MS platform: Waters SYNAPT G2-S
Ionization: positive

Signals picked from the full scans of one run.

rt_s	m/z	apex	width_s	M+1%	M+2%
23	811.6076	4.9e2	29	-	-
23	789.5973	3.8e2	33	-	-
27	731.1245	7.2e2	29	-	-
27	841.6834	5.5e2	33	-	-
27	297.2174	4.2e2	37	-	-
27	799.6228	3.0e2	25	-	-
32	537.1632	1.7e3	61	-	-
32	843.6936	7.1e2	33	-	-
32	649.4258	4.6e2	24	-	-
32	840.6249	4.5e2	37	-	-
35	842.6745	8.0e2	15	-	-
35	381.1102	6.3e2	49	-	-
35	298.3465	5.3e2	57	-	-
35	380.2939	4.3e2	49	-	-
35	520.1376	3.8e2	20	-	-
35	416.0375	3.7e2	24	-	-
39	752.2368	8.8e2	15	-	-
39	246.1251	8.3e2	45	-	-
39	503.1126	5.6e2	29	-	-
43	693.4552	6.9e2	49	-	-
43	787.6219	6.0e2	41	-	-
43	839.6431	5.3e2	49	-	-
43	585.2807	5.2e2	41	-	-
43	224.1284	5.0e2	37	-	-
43	301.0761	3.7e2	33	-	-
43	182.1734	2.9e2	20	-	-
47	818.6647	8.7e2	32	-	-
47	817.6760	8.5e2	20	-	-
47	787.5975	6.1e2	45	-	-
47	689.2019	5.9e2	37	-	-
47	193.1455	4.5e2	41	-	-
47	348.1569	3.7e2	32	-	-
47	811.5807	3.6e2	37	-	-
47	278.1086	3.6e2	44	-	-
47	774.5934	3.3e2	41	-	-
52	846.7112	5.7e2	45	-	-
52	732.1412	5.2e2	22	-	-
52	476.3076	4.3e2	41	-	-
52	244.7862	4.2e2	41	-	-
52	542.2656	3.9e2	41	-	-
52	283.1746	3.6e2	41	-	-
55	509.3567	5.6e2	29	-	-
55	210.1843	5.5e2	29	-	-
55	702.4055	5.4e2	24	-	-
55	308.2158	4.4e2	49	-	-
55	733.5390	3.9e2	20	-	-
60	487.5047	9.4e2	54	-	-
60	241.2703	4.7e2	32	-	-
60	323.1955	4.5e2	49	-	-
60	485.3013	3.6e2	45	-	-
67	786.5869	5.3e2	54	-	-
81	175.1484	6.4e3	26	-	-
81	221.0819	6.1e3	12	-	-
81	489.3180	5.7e3	25	-	-
81	133.1012	5.5e3	21	-	-
81	133.0648	4.4e3	17	-	-
81	173.1330	4.2e3	17	-	-
81	201.1640	3.8e3	17	-	-
81	131.0859	3.4e3	17	-	-
81	118.0656	3.4e3	26	-	-
81	199.1480	3.4e3	17	-	-
84	339.2890	7.4e3	14	-	-
84	267.2106	6.3e3	22	-	-
84	441.1293	4.8e3	16	-	-
84	215.1792	4.0e3	51	-	-
84	187.1482	3.4e3	17	-	-
84	185.1326	2.6e3	17	-	-
89	211.1472	3.1e3	17	-	-
93	347.1850	4.2e3	12	-	-
111	498.2381	7.4e3	23	-	-
111	575.5021	7.2e3	34	-	-
111	472.3408	5.9e3	21	-	-
111	435.2053	4.6e3	30	-	-
111	268.2635	3.8e3	47	-	-
114	371.2573	6.7e3	12	-	-
114	476.2785	6.2e3	18	-	-
114	525.2825	6.1e3	21	-	-
119	128.0625	6.6e3	21	-	-
119	688.3437	6.2e3	47	52	-
119	644.3743	6.2e3	17	-	-
119	642.3580	5.5e3	12	-	-
119	317.2259	4.7e3	21	-	-
119	239.1794	4.1e3	17	-	-
119	175.1482	3.6e3	17	-	-
119	129.0697	3.5e3	17	-	-
119	307.2415	3.0e3	21	-	-
119	175.1122	2.9e3	17	-	-
119	133.1013	2.7e3	17	-	-
119	131.0858	2.5e3	17	-	-
119	178.0758	2.1e3	42	-	-
123	314.1415	7.4e3	17	-	-
123	161.1327	7.4e3	17	-	-
123	199.1483	7.0e3	21	-	-
123	223.1477	6.4e3	17	-	-
123	300.1256	6.0e3	17	-	-
123	241.1586	6.0e3	17	-	-
123	213.1637	5.9e3	21	-	-
123	185.1323	5.6e3	17	-	-
123	325.2519	4.7e3	17	-	-
123	173.1325	4.4e3	17	-	-
